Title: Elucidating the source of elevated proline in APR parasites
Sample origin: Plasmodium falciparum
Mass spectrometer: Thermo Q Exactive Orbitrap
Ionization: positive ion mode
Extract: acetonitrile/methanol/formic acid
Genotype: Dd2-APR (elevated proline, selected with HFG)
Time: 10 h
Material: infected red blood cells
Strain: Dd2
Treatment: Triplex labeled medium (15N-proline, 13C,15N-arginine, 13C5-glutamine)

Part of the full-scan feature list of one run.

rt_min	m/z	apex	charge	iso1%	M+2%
1.71	662.646	2.7e5	1	53	-
1.71	419.182	2.2e5	-	-	-
1.71	645.639	2.0e5	-	-	-
1.71	612.609	1.9e5	-	-	-
1.71	299.222	1.8e5	-	-	-
1.71	302.233	1.8e5	-	-	-
1.71	313.202	1.7e5	-	-	-
1.71	207.175	1.7e5	-	-	-
1.71	72.068	6.6e5	-	-	-
1.71	597.272	4.5e5	1	43	-
1.71	255.196	3.5e5	-	-	-
1.71	249.186	3.0e5	-	-	-
1.72	360.291	1.9e5	-	-	-
1.72	70.067	6.8e5	-	-	-
1.72	285.207	6.0e5	-	-	-
1.72	672.630	5.5e5	-	-	-
1.72	98.984	5.5e5	-	-	-
1.72	253.180	5.4e5	1	22	-
1.72	211.110	5.2e5	-	-	-
1.72	269.212	5.1e5	-	-	-
1.72	227.165	3.6e5	-	-	-
1.72	70.066	2.5e5	-	-	-
1.72	655.624	2.5e5	-	-	-
1.72	297.207	2.0e5	-	-	-
1.72	405.167	2.0e5	-	-	-
1.73	644.599	1.3e6	1	48	-
1.73	267.173	1.2e6	1	15	-
1.73	626.589	1.1e6	1	55	-
1.73	616.604	8.8e5	1	43	-
1.73	634.615	8.2e5	1	53	17
1.73	71.845	5.4e5	-	-	-
1.73	642.581	4.9e5	1	54	-
1.73	243.160	4.7e5	-	-	-
1.73	237.185	3.6e5	-	-	-
1.73	448.188	3.4e5	-	-	-
1.73	633.632	2.8e5	-	-	-
1.73	155.047	2.6e5	-	-	-
1.73	299.186	2.6e5	-	-	-
1.73	666.580	2.6e5	-	-	-
1.73	614.588	2.5e5	-	-	-
